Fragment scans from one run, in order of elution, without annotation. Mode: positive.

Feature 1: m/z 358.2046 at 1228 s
215.185	4
232.132	12
312.138	100
313.094	6
340.071	52
341.149	5

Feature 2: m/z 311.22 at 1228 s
237.054	5
251.055	8
253.099	5
265.094	17
267.213	8
269.009	5
275.101	25
293.047	100

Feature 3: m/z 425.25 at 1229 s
284.113	5
365.234	12
379.186	10
380.101	7
389.323	11
393.097	12
397.129	6
406.231	6
407.132	100
408.221	5

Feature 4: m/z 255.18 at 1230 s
94.949	18
108.950	18
137.077	11
149.129	14
151.037	55
165.129	13
199.024	15
205.133	58
219.191	10
237.076	100

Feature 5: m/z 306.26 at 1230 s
232.221	8
247.039	9
250.106	12
260.098	12
261.058	10
264.923	5
269.920	7
278.193	6
288.139	100
289.079	56

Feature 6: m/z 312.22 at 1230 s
144.049	7
168.978	14
247.984	7
252.057	10
266.218	11
268.116	10
269.233	9
276.237	8
284.114	16
294.147	100

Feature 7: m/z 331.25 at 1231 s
269.197	5
271.147	6
275.241	5
285.221	11
287.203	5
295.125	44
299.228	5
303.180	7
313.054	100

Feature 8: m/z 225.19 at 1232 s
109.028	5
137.069	5
165.033	8
169.170	7
179.086	14
181.167	15
183.109	5
189.104	22
197.069	10
207.068	100

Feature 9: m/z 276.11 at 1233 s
162.001	5
217.169	5
230.157	11
233.196	7
234.264	6
248.112	10
258.109	100
259.105	10
261.192	11
262.079	5

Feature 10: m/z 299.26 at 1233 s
193.229	6
217.160	30
235.174	74
239.126	7
253.086	76
263.136	10
271.194	5
281.085	100
282.171	5

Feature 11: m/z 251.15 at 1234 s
163.113	7
181.053	14
182.029	100
191.036	36
195.058	40
199.994	11
201.241	15
205.051	21
233.075	49
251.150	55

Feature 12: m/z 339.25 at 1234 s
275.145	8
278.906	5
293.070	13
295.303	6
303.166	16
307.062	6
311.196	13
312.276	5
321.153	100
322.094	5

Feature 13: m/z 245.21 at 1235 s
171.103	8
183.073	9
185.098	10
189.224	8
200.884	8
201.969	6
203.078	27
217.066	25
227.012	100
228.197	14

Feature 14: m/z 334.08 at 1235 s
271.083	19
273.197	11
287.170	21
288.116	23
289.172	28
290.129	12
297.175	17
298.092	18
315.081	66
316.131	100

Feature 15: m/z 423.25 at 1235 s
277.159	7
321.302	5
327.313	9
331.164	7
369.182	5
377.209	13
387.158	17
404.458	12
405.080	100
406.047	10

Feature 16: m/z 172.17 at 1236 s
88.898	4
116.032	34
130.053	100
153.976	10

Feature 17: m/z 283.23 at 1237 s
223.148	10
237.062	11
239.155	7
241.107	7
247.087	11
249.073	19
251.255	6
255.244	8
265.140	100

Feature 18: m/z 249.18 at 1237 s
164.964	6
175.043	11
189.207	22
193.082	14
203.022	22
205.088	10
207.079	17
212.993	10
221.177	20
231.113	100

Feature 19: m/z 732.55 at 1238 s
544.155	22
600.969	20
628.301	18
631.909	21
641.196	19
652.057	29
689.340	66
695.087	36
714.012	100
714.986	82

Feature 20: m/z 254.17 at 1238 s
148.111	21
149.137	25
164.190	23
184.205	22
198.058	19
203.136	57
204.177	94
235.127	28
236.046	100
237.016	31

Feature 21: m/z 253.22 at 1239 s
100.913	20
107.053	15
121.031	20
146.995	20
149.088	31
163.071	22
191.113	20
203.110	100
204.136	14
235.149	69

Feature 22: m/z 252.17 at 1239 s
138.913	9
181.200	9
182.041	81
183.147	31
191.202	5
195.079	78
196.090	100
201.237	5
206.085	9
234.135	25

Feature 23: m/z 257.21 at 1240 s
197.103	9
201.034	9
211.141	14
215.074	12
221.256	25
224.933	9
229.106	11
230.047	9
238.993	100
240.200	14

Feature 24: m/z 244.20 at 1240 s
190.120	6
198.197	10
199.165	4
202.126	4
208.086	51
226.030	100
227.006	13

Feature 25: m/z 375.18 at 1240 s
115.107	7
263.046	100
263.927	8
273.139	4
311.099	4
315.199	11
328.316	4
329.088	8
356.155	5
357.115	64

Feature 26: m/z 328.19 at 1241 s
200.120	100
215.060	54
218.080	5
246.095	67
283.074	10
284.215	6
300.232	5
310.160	55
311.069	14
328.195	16

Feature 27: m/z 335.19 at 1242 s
149.116	7
223.006	100
275.166	4
289.064	7
299.161	14
317.112	67

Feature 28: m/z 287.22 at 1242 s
212.985	4
227.210	5
241.158	13
245.190	6
251.269	6
269.041	100

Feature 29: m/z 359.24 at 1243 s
281.182	7
295.092	9
299.040	10
312.107	7
313.137	17
317.135	8
323.109	23
331.084	7
340.205	9
341.085	100

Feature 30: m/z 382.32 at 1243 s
175.007	32
205.050	11
254.006	11
319.261	22
332.160	16
337.158	33
338.099	12
345.922	24
364.117	100
365.123	45

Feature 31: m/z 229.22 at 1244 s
171.209	4
173.113	9
182.956	10
186.955	6
193.154	5
194.188	4
197.046	4
201.117	10
211.068	100
212.022	4

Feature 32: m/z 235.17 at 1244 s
120.937	12
163.086	25
165.127	35
167.064	40
175.161	28
179.142	32
189.102	19
193.042	13
207.146	43
217.123	100

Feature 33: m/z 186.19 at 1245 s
70.969	6
73.891	8
87.938	84
102.005	56
116.073	32
126.099	23
127.061	7
130.138	11
143.956	27
167.981	100

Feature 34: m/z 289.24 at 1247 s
162.165	5
191.041	37
225.208	8
227.059	4
243.178	11
245.238	4
253.170	11
261.254	12
271.100	100

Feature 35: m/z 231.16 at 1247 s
171.117	4
185.077	60
189.124	5
199.052	100
203.006	12
213.086	42
216.942	8

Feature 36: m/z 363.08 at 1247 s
218.053	11
221.111	6
235.173	10
236.041	10
317.034	20
318.122	6
326.296	6
327.292	13
344.146	39
345.053	100

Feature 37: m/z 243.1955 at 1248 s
189.143	11
197.108	4
207.134	52
215.080	6
225.031	100

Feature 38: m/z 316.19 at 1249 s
186.122	10
215.115	12
232.092	100
270.140	23
298.000	38

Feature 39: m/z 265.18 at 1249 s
134.903	46
148.932	6
163.114	10
191.039	45
209.104	100
219.096	13
229.136	6
236.896	6
247.065	70
248.088	8

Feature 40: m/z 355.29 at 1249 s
102.990	14
103.994	6
174.903	29
176.034	20
295.061	8
309.197	8
311.358	6
319.207	22
337.096	100
338.016	18

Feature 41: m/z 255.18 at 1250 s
94.952	20
109.011	12
112.901	9
117.030	16
135.008	19
149.090	27
151.079	42
185.025	21
205.083	100
237.062	77

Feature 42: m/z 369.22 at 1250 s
277.081	12
295.279	11
305.354	13
315.155	12
322.990	19
325.176	17
333.192	51
350.303	22
351.030	100
351.959	11

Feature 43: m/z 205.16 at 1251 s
94.944	22
121.059	19
127.083	13
134.966	100
145.012	10
146.919	12
149.182	18
162.991	22
177.147	22
187.121	38

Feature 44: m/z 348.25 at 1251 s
128.958	9
302.149	8
303.133	5
329.294	18
330.193	100
331.209	8

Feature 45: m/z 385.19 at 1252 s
277.080	7
313.144	6
331.186	11
349.087	58
367.048	100

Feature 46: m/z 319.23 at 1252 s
243.228	5
259.213	6
261.132	5
273.133	14
283.246	8
301.143	100

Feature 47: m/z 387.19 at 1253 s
277.139	10
313.215	5
331.123	6
351.049	64
368.988	100

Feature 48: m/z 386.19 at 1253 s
278.287	11
296.362	5
314.231	5
332.217	7
340.092	6
350.064	48
358.132	4
367.345	6
368.050	100

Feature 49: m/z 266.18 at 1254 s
135.066	19
136.084	45
148.926	21
150.058	18
192.091	79
209.046	46
210.076	90
220.153	27
248.059	100
249.231	18

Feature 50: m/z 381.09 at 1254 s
216.964	5
235.212	8
253.026	8
307.003	8
309.139	10
335.072	7
345.280	11
351.153	10
353.112	6
363.100	100

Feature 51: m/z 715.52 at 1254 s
367.362	24
406.916	30
469.034	22
482.362	36
587.238	22
654.244	24
655.126	26
670.943	26
696.983	100
697.954	44

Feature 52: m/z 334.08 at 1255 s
269.190	15
271.097	18
287.169	21
288.158	15
289.052	16
296.991	18
298.243	20
306.062	19
315.144	84
316.136	100

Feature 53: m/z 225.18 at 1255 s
149.140	5
165.009	8
165.998	5
168.876	5
178.978	15
183.109	8
189.053	26
197.076	6
207.072	100
208.110	7

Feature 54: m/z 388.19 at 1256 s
278.048	20
296.302	5
331.948	10
334.116	5
343.252	11
352.083	64
360.247	11
369.255	6
370.053	100
371.086	7

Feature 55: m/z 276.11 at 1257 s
147.088	6
216.037	7
218.171	6
230.117	7
232.108	10
248.076	8
257.318	6
258.058	100
259.115	14
276.111	24

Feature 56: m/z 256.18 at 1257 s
94.994	30
109.072	25
150.120	19
151.040	55
152.088	76
166.022	27
185.031	19
205.190	79
206.169	100
238.117	54

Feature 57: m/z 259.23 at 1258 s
199.239	13
200.124	13
213.104	23
214.012	10
214.962	14
216.998	18
223.017	10
231.129	24
241.017	100
242.214	16

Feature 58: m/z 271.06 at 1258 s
131.015	51
145.043	47
152.982	69
157.013	20
181.028	31
214.924	19
217.006	32
229.025	18
235.106	59
253.090	100

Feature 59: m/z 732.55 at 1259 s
420.020	19
467.305	18
516.177	35
563.332	21
570.159	15
604.312	19
653.780	20
683.045	15
714.125	32
714.925	100

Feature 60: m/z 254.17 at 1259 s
101.068	22
102.071	24
146.955	25
148.014	27
162.095	11
178.134	17
180.116	14
204.128	100
208.192	15
236.057	69

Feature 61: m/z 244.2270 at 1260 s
208.188	4
226.153	41
227.202	100

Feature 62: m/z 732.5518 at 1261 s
361.923	24
408.231	29
511.231	24
606.186	22
687.388	31
697.029	25
698.297	39
714.795	31
715.404	100
716.312	36

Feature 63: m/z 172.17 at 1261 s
116.050	33
130.032	100
154.054	9

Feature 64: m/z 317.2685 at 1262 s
261.128	6
271.142	13
281.056	58
299.056	100

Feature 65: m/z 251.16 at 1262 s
175.043	7
177.085	6
179.037	8
191.057	54
195.182	17
200.108	14
201.080	12
205.100	42
215.147	12
233.011	100

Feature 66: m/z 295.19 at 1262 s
220.959	6
235.253	5
239.089	28
249.020	15
253.234	5
259.094	15
263.229	10
267.187	5
277.108	100
278.084	9

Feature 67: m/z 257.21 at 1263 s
151.006	28
187.137	12
197.122	9
201.116	14
205.145	31
213.058	10
221.233	20
228.994	12
239.064	100
240.069	13

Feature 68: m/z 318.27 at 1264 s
204.250	4
244.060	4
272.198	6
282.100	38
286.124	5
290.249	8
299.990	100
301.267	8

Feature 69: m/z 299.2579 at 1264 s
253.079	11
263.146	10
281.053	100
282.068	6

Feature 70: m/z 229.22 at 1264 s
136.982	5
183.113	8
185.209	6
187.072	11
193.038	21
201.100	9
211.119	100
212.035	5

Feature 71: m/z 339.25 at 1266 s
265.198	6
279.091	7
283.124	9
293.037	10
295.201	8
303.189	23
311.195	7
321.130	100
321.956	7
324.088	6

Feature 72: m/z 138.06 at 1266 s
81.966	22
94.987	14
96.989	100
110.059	73
119.871	60
123.156	18

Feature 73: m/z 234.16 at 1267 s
80.869	7
106.907	11
113.937	7
120.955	9
128.093	8
163.078	100
181.119	74
198.114	100
216.091	11
234.164	13

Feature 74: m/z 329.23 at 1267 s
109.014	16
129.017	47
183.118	69
202.190	15
265.104	14
283.039	21
287.131	10
292.965	15
301.075	14
311.105	100

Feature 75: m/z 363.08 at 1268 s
167.165	5
217.147	9
218.058	12
235.145	24
275.106	8
316.158	4
317.094	9
327.306	18
344.222	25
345.018	100

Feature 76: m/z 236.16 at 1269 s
81.008	6
96.978	7
106.992	10
110.942	7
141.951	7
163.100	99
181.138	79
198.178	100
218.086	12
236.164	11

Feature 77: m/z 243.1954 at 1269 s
189.115	5
207.135	32
224.961	100

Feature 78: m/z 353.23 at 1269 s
215.143	13
233.244	21
251.262	16
279.130	20
289.011	13
297.088	72
299.095	11
307.201	6
317.128	7
335.077	100

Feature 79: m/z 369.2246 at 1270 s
283.213	7
315.300	9
323.195	23
324.017	8
325.233	7
326.963	7
333.100	16
350.185	23
351.074	100
352.107	17

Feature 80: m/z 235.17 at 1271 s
81.973	6
107.966	6
111.972	4
163.149	5
164.097	90
175.148	5
179.028	9
182.121	65
199.153	100
216.985	24

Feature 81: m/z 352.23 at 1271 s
216.041	16
234.174	21
252.098	14
280.167	19
288.041	12
296.239	12
297.202	8
298.107	79
333.039	10
334.004	100

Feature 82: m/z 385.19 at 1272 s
277.212	26
312.933	8
331.066	6
338.982	4
348.999	100
367.035	98

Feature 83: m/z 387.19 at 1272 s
258.933	6
277.193	23
313.233	5
315.074	5
333.011	5
341.251	5
350.994	100
359.128	4
368.323	14
368.992	96

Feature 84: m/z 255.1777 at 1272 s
104.908	15
135.041	16
149.179	21
151.098	58
185.093	15
199.089	27
205.095	100
219.217	16
227.058	80
237.057	99

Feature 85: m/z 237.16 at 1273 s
164.074	97
177.109	18
181.084	27
182.206	56
190.971	15
195.115	12
199.174	83
201.160	13
209.148	9
219.126	100

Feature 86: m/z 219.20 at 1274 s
88.911	22
144.985	51
147.090	12
161.085	34
163.065	23
177.042	26
191.065	21
201.045	100
202.107	12
203.050	34

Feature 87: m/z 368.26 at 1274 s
304.176	16
305.226	15
310.262	12
323.267	61
325.027	14
332.227	15
333.255	12
349.244	26
350.117	100
351.201	72

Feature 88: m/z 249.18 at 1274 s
171.118	7
173.065	9
175.073	7
189.123	27
203.157	17
207.064	33
213.099	94
221.045	12
231.142	100
232.028	8

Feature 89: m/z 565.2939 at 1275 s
215.125	19
251.154	56
269.214	23
279.133	20
521.233	23
529.116	37
529.636	26
537.124	16
546.965	100
547.628	18

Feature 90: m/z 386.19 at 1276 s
278.166	22
296.329	5
314.170	11
322.357	4
323.076	4
331.905	9
350.052	78
351.025	5
368.031	100

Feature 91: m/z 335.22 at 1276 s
223.004	6
275.122	5
289.248	12
297.279	9
299.104	9
306.909	7
316.092	4
317.096	100
318.292	7

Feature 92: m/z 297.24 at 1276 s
214.978	12
225.113	6
233.046	11
237.154	6
241.145	8
251.109	35
253.074	7
255.141	9
269.178	13
279.123	100

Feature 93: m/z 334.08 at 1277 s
271.098	31
287.039	32
288.197	29
289.171	28
297.154	33
305.215	18
306.085	20
315.150	98
316.105	100

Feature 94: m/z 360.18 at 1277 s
208.953	23
227.038	29
254.899	17
294.103	8
297.029	8
312.159	63
315.147	22
341.072	22
342.091	100
343.098	10

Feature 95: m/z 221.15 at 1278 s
107.087	10
134.920	10
146.912	10
153.049	35
161.138	10
165.020	20
179.027	20
185.133	12
193.125	54
203.078	100

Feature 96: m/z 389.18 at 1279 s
277.120	37
279.076	5
295.198	5
314.979	14
333.161	12
344.187	6
345.412	4
353.018	71
357.192	5
370.960	100

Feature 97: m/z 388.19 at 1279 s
278.182	35
332.102	9
334.036	12
352.007	72
369.962	100

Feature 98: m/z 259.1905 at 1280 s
200.109	5
201.189	7
203.093	6
213.221	11
217.169	6
231.074	10
241.072	100

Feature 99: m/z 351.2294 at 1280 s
215.091	14
233.196	19
251.215	11
279.107	23
287.055	12
297.036	82
305.102	4
315.098	6
333.025	100

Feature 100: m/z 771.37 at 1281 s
361.034	29
374.068	30
475.196	38
614.998	43
685.185	30
693.646	26
726.379	24
733.368	33
752.979	100
754.218	21

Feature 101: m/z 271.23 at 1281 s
211.122	9
215.117	11
225.119	12
227.138	5
229.016	11
235.142	20
239.205	4
243.119	14
253.092	100
254.156	13

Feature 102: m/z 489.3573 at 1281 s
343.037	8
343.971	8
361.204	26
415.025	11
427.957	8
442.886	7
453.109	31
456.832	9
471.102	100
472.209	27

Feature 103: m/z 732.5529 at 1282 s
218.170	20
443.047	37
478.247	28
605.316	18
642.137	24
687.333	18
697.115	39
702.462	21
714.148	100
715.322	45

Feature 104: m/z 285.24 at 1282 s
165.114	5
211.137	7
221.113	6
225.078	10
231.108	5
235.127	18
239.213	12
249.117	10
253.199	7
267.165	100

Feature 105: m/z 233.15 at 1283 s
106.983	13
159.174	11
161.068	8
172.994	26
177.093	15
187.050	51
189.081	16
191.019	40
204.944	30
215.064	100

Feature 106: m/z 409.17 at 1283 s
317.008	12
335.064	9
345.229	7
347.169	7
363.285	12
371.312	92
373.240	100
381.327	8
391.103	77
391.885	8

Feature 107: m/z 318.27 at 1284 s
258.211	5
272.193	11
282.136	45
300.028	100
301.235	7

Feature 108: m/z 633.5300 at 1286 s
245.284	9
281.192	23
298.745	19
317.003	100
588.088	12
597.345	11
598.255	11
615.021	51
615.790	9
616.417	10

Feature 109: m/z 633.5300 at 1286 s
281.278	41
298.966	63
300.056	23
316.773	39
317.996	100
507.222	26
589.047	21
599.463	20
615.973	66
617.080	73

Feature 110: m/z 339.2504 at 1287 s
293.236	13
295.201	6
297.190	5
303.104	12
321.091	100
322.100	7

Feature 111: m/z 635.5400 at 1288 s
317.103	48
413.319	16
532.268	21
573.218	16
577.351	17
599.080	28
608.215	18
616.886	100
617.451	65
618.041	33

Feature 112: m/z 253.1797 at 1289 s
147.048	7
161.089	6
163.089	6
196.993	100
203.136	23
204.087	11
235.036	13

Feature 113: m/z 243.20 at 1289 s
173.099	5
189.203	11
197.135	7
201.001	5
207.059	89
215.156	7
225.087	100

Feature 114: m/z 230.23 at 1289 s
130.124	69
131.079	100
155.951	8
156.999	15
212.221	8

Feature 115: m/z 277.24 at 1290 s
88.904	13
132.955	27
151.013	100
203.127	8
215.054	5
217.086	6
231.127	8
235.089	10
241.287	9
259.103	61

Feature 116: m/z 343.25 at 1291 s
203.065	5
215.225	9
265.137	7
283.081	8
293.291	9
298.125	7
299.295	9
307.159	22
325.137	100
326.136	6

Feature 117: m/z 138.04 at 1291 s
82.017	18
84.021	6
95.031	12
95.995	100
110.134	16
110.865	7
120.063	30
120.994	41

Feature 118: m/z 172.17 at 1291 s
88.925	8
116.010	35
130.021	100
144.125	5
154.018	14

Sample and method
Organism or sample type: Spheciospongia vesparium
Acquired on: 7T LTQ FT Ultra, Thermo Fisher Scientific
Treatment: exhalent seawater
Setting: near-shore hard bottom reef
Method: reverse phase LC, positive ESI, FT-ICR
Material: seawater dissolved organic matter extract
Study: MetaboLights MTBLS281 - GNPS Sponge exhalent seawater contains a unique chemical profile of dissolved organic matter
